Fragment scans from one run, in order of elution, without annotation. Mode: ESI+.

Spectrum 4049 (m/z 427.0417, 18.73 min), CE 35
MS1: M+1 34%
main peaks (over 25%): 411.0360
other peaks (up to 25%): 278.1011; 380.9662; 394.9247; 409.1701; 410.3868; 412.1240

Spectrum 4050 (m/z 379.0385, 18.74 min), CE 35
main peaks (over 25%): 309.9954; 310.9809

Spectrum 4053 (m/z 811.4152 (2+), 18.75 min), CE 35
main peaks (over 25%): 680.0871; 736.5788
other peaks (up to 25%): 665.8884; 681.0687; 722.6812; 737.4417; 788.1564; 793.1614; 794.0315; 801.7977; 1065.4871; 1164.5864; 1165.5758; 1221.5662

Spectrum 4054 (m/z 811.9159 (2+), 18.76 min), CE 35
main peaks (over 25%): 680.2386; 736.7709; 737.5692
other peaks (up to 25%): 666.4888; 681.0330; 723.0414; 728.0739; 788.3729; 789.0800; 793.6833; 802.1325; 1164.5265; 1165.5486; 1222.5376

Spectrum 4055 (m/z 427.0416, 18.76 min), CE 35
main peaks (over 25%): 410.9616; 411.9554
other peaks (up to 25%): 278.1368; 278.9899; 307.9461; 366.1902; 394.9023; 409.2270

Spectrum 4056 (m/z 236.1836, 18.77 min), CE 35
main peaks (over 25%): 86.0676; 166.0747
other peaks (up to 25%): 87.1083; 151.0500; 221.1074

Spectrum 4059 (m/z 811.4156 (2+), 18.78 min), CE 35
main peaks (over 25%): 680.0850; 736.6069
other peaks (up to 25%): 666.0837; 681.0389; 722.6645; 737.4772; 788.0647; 789.0520; 793.2597; 801.6555; 1065.5146; 1164.5173; 1165.5020; 1221.5255

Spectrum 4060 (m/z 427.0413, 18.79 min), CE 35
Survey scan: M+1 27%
main peaks (over 25%): 410.9355
other peaks (up to 25%): 278.1319; 279.1394; 354.0525; 367.1678; 381.0445; 382.1746; 383.2077; 394.9783; 408.9180; 409.8647; 411.9286; 415.2206

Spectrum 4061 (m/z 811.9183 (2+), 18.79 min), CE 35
main peaks (over 25%): 680.2568; 736.5662; 737.1768
other peaks (up to 25%): 666.2706; 681.0581; 722.7845; 723.6260; 788.5759; 793.6638; 802.2250; 1066.5798; 1164.5796; 1165.5782; 1222.5746

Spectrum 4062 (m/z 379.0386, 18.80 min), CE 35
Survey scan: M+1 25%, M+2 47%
main peaks (over 25%): 310.0109; 310.9806

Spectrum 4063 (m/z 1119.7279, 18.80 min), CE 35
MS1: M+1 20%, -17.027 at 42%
main peaks (over 25%): 966.5276; 1092.9260; 1104.7030
other peaks (up to 25%): 987.7677

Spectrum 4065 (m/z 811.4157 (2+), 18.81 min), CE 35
main peaks (over 25%): 679.8859; 680.5184; 736.5877
other peaks (up to 25%): 665.8479; 666.6283; 722.5582; 737.4907; 787.8399; 788.6367; 793.1479; 1065.5029; 1164.5270; 1165.6086; 1221.5480

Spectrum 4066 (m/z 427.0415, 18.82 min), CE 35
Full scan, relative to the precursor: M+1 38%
main peaks (over 25%): 410.9568; 411.9968
other peaks (up to 25%): 278.1148; 337.9774; 351.9995; 354.3549; 366.0807; 380.0912; 381.1256; 382.9487; 394.9008; 409.2639

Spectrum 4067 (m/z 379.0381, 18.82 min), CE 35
main peaks (over 25%): 309.9571; 310.9577

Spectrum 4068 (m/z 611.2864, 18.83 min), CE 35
main peaks (over 25%): 397.2831; 398.2697; 448.2051; 449.2303; 578.2861
other peaks (up to 25%): 195.0798; 365.2626; 366.2420; 368.2543; 369.2100; 399.2241; 437.1693; 450.2182; 579.4236

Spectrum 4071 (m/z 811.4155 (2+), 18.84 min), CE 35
main peaks (over 25%): 679.8121; 680.5143; 736.3165; 737.0345
other peaks (up to 25%): 666.0596; 723.0251; 788.1533; 794.0186; 801.7542; 994.2990; 1164.4976; 1165.5381; 1221.4722; 1222.6116

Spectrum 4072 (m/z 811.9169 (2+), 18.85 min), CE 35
main peaks (over 25%): 680.2989; 737.0756
other peaks (up to 25%): 666.2686; 681.1024; 723.1385; 736.4449; 738.0508; 788.5557; 793.6730; 802.2371; 1066.5336; 1164.5808; 1165.5717; 1222.6792

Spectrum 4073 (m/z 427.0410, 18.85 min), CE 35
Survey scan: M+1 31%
main peaks (over 25%): 410.9921; 412.1221
other peaks (up to 25%): 278.2060; 286.3582; 306.9757; 322.9429; 338.1804; 351.1284; 366.1384; 383.9054; 385.2353; 390.7224; 394.9860; 409.7986

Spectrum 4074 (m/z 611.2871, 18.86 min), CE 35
main peaks (over 25%): 397.2642; 398.2269; 448.1699; 449.1711; 578.2752
other peaks (up to 25%): 195.0982; 366.2631; 368.1783; 369.2185; 399.2777; 436.2216; 437.1705; 450.2442; 579.2862

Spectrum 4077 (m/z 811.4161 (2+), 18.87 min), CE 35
main peaks (over 25%): 680.0922; 722.6376; 736.3036; 736.9211; 737.5529; 788.1155; 1164.5341
other peaks (up to 25%): 666.1000; 681.0172; 789.0670; 793.3339; 801.8649; 1065.4827; 1165.5573

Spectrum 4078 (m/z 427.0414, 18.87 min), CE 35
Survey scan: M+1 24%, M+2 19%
main peaks (over 25%): 411.0455; 412.0081
other peaks (up to 25%): 278.1203; 279.1843; 365.9741; 367.9853; 378.2765; 383.0327; 383.9701; 385.8950; 395.1085; 409.0208; 410.3286; 412.8755

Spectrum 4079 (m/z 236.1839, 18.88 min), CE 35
main peaks (over 25%): 86.1011; 87.1118; 166.1068
other peaks (up to 25%): 151.0302; 221.0650

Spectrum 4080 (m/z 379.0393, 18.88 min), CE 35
main peaks (over 25%): 309.9258; 310.9151

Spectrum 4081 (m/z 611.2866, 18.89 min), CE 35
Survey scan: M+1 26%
main peaks (over 25%): 397.2282; 398.2136; 448.1652; 449.1570; 578.1812
other peaks (up to 25%): 195.0727; 366.2111; 368.1635; 369.2413; 399.3203; 436.2489; 437.1447; 450.2234; 579.2105

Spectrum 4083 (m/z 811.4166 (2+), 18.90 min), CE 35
main peaks (over 25%): 680.5551; 736.5958
other peaks (up to 25%): 666.0573; 679.8105; 722.6422; 727.9238; 737.5562; 788.1289; 793.2476; 801.6501; 1065.4819; 1164.5502; 1165.5470; 1221.4971

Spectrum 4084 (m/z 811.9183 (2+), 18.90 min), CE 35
main peaks (over 25%): 680.2620; 737.0688
other peaks (up to 25%): 666.2223; 681.0598; 722.8264; 736.4105; 738.0793; 788.5414; 793.6753; 802.2389; 1066.5345; 1164.5756; 1165.6151; 1222.5522

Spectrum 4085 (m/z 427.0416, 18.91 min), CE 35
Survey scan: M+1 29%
main peaks (over 25%): 410.9492
other peaks (up to 25%): 204.0421; 278.2122; 366.1413; 368.0855; 381.1203; 382.9171; 395.1245; 396.0375; 396.9929; 408.3181; 409.1319; 412.0428; 418.1151

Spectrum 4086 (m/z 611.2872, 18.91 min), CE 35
main peaks (over 25%): 397.2193; 398.2861; 448.1821; 449.2347; 578.2169
other peaks (up to 25%): 195.1390; 196.1182; 365.2379; 366.2217; 369.2285; 399.2457; 437.2177; 450.3116; 579.2625

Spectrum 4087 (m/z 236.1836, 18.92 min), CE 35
main peaks (over 25%): 86.1097; 166.1708
other peaks (up to 25%): 151.1497; 221.0906

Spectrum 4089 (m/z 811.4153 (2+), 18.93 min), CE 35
main peaks (over 25%): 680.0787; 736.6143
other peaks (up to 25%): 665.8051; 666.4960; 681.0170; 722.5806; 737.5699; 788.1326; 793.2152; 801.7020; 1065.4603; 1164.5691; 1165.5388; 1221.5349

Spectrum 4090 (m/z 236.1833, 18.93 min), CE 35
main peaks (over 25%): 86.0729; 166.0866
other peaks (up to 25%): 87.0676; 151.0823; 221.1428

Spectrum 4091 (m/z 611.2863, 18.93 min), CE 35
main peaks (over 25%): 397.3312; 398.2961; 448.2578; 449.2805; 578.2485
other peaks (up to 25%): 195.2194; 365.4396; 366.2878; 369.1555; 399.2342; 436.1663; 437.1623; 450.2457; 579.2018

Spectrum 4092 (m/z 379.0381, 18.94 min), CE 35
main peaks (over 25%): 309.9527; 310.9703

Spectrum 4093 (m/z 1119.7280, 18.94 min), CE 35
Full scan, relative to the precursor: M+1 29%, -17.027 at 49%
main peaks (over 25%): 896.9214; 933.5847; 1003.0100; 1016.1528; 1089.1875; 1105.3911
other peaks (up to 25%): 1091.7185

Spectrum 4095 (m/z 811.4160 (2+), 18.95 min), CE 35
main peaks (over 25%): 680.0933; 736.6089
other peaks (up to 25%): 665.7857; 666.6343; 680.9619; 722.6413; 737.5919; 788.1075; 793.2691; 801.8055; 1065.4589; 1164.5342; 1165.5938; 1221.4807

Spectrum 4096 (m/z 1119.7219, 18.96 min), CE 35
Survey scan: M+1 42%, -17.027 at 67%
main peaks (over 25%): 467.9770; 577.2840; 871.3586; 1089.2657; 1103.3348

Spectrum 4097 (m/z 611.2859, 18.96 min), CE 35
main peaks (over 25%): 397.2628; 398.2458; 448.2551; 449.2477; 578.3155
other peaks (up to 25%): 195.1422; 236.1024; 366.2535; 369.3208; 399.2211; 436.1808; 437.1690; 450.3141; 579.3516

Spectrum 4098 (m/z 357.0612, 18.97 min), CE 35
main peaks (over 25%): 339.0707
other peaks (up to 25%): 325.0820; 340.9652

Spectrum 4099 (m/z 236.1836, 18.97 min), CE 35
main peaks (over 25%): 86.1156; 87.0783; 166.1212
other peaks (up to 25%): 151.1071; 221.0346

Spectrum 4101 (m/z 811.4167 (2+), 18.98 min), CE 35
main peaks (over 25%): 666.0883; 679.8078; 680.5273; 722.7059; 736.3113; 736.9321; 737.6365; 788.1064; 1164.5718
other peaks (up to 25%): 789.0248; 801.7122; 1065.5352; 1165.5385; 1222.5109

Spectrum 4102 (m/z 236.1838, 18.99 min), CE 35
main peaks (over 25%): 86.1017; 87.0762; 166.0829
other peaks (up to 25%): 151.0878; 221.1786

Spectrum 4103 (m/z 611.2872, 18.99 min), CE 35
main peaks (over 25%): 397.2742; 398.2216; 448.2142; 449.2060; 578.2430
other peaks (up to 25%): 195.0857; 196.1938; 366.2212; 368.1910; 369.1406; 399.2179; 437.2120; 450.2961; 579.2576

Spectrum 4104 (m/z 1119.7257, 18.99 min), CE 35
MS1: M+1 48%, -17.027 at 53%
main peaks (over 25%): 1063.2229

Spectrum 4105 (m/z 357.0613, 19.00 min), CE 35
main peaks (over 25%): 339.0987
other peaks (up to 25%): 325.0309; 340.9705

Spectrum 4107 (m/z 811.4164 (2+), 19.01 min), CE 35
main peaks (over 25%): 679.8603; 680.5118; 736.6068
other peaks (up to 25%): 666.0980; 722.6326; 737.5820; 788.1248; 793.5480; 801.7064; 1065.5227; 1164.5498; 1165.6099; 1221.5549; 1222.6273

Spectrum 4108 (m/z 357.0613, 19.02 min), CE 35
main peaks (over 25%): 339.0377
other peaks (up to 25%): 325.0548; 340.8929

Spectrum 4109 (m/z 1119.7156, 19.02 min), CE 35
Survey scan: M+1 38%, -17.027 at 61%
main peaks (over 25%): 949.9303; 987.9097; 1104.6022

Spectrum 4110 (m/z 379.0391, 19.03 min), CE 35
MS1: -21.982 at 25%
main peaks (over 25%): 309.9883; 310.9514

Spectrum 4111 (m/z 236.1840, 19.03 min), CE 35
main peaks (over 25%): 86.0811; 166.1069
other peaks (up to 25%): 87.1026; 151.1237; 221.0397

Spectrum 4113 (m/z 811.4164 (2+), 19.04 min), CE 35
main peaks (over 25%): 680.0856; 736.5779
other peaks (up to 25%): 666.4921; 680.9212; 722.3923; 723.1177; 737.5252; 787.8826; 788.6472; 793.1508; 801.7032; 1065.5000; 1164.5254; 1165.5573

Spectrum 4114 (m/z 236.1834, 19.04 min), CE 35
main peaks (over 25%): 86.1047; 166.0942
other peaks (up to 25%): 151.1131; 220.9671

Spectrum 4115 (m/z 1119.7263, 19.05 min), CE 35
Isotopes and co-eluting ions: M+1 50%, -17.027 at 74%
main peaks (over 25%): 847.5389
other peaks (up to 25%): 1107.0205

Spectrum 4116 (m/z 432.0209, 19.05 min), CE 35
main peaks (over 25%): 398.9627; 400.1559; 413.0972; 414.1677; 415.1146; 416.0296
other peaks (up to 25%): 265.9737; 319.3552; 344.0980; 360.6956; 384.6918; 385.9153; 395.9235; 416.9423

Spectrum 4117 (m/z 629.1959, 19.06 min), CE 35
main peaks (over 25%): 223.0290; 355.1306; 356.1464; 370.9641; 371.9744; 446.1817; 524.2228; 548.5922; 573.4673; 583.1332; 593.7002; 610.4788; 614.5627
other peaks (up to 25%): 587.7343

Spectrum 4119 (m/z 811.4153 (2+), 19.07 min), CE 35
main peaks (over 25%): 679.8012; 680.5253; 736.2889; 737.0119; 1164.5327
other peaks (up to 25%): 666.0753; 722.5969; 787.8536; 788.6306; 793.2050; 801.7836; 1065.4912; 1165.5667; 1221.5742

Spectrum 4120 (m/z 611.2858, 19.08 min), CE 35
main peaks (over 25%): 397.2245; 398.2266; 448.1716; 449.2230; 578.2963
other peaks (up to 25%): 195.1697; 365.2451; 366.2208; 369.2095; 399.2908; 436.1548; 437.1248; 450.3016; 579.3145

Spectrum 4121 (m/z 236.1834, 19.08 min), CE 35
main peaks (over 25%): 86.1114; 166.0699
other peaks (up to 25%): 151.0692; 221.0922

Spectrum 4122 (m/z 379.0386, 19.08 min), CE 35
main peaks (over 25%): 309.9877; 310.9573

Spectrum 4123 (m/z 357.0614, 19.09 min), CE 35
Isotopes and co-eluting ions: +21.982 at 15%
main peaks (over 25%): 339.0459
other peaks (up to 25%): 325.0397; 341.0036

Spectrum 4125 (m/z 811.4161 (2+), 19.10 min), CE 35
main peaks (over 25%): 680.0789; 736.6018
other peaks (up to 25%): 665.8026; 666.5475; 681.0080; 723.1317; 727.7245; 737.4957; 788.1180; 793.2015; 1065.5310; 1164.5818; 1165.5896; 1221.5817

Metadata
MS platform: LTQ-FT (Thermo Fisher Scientific)
Run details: a blank or control run
Data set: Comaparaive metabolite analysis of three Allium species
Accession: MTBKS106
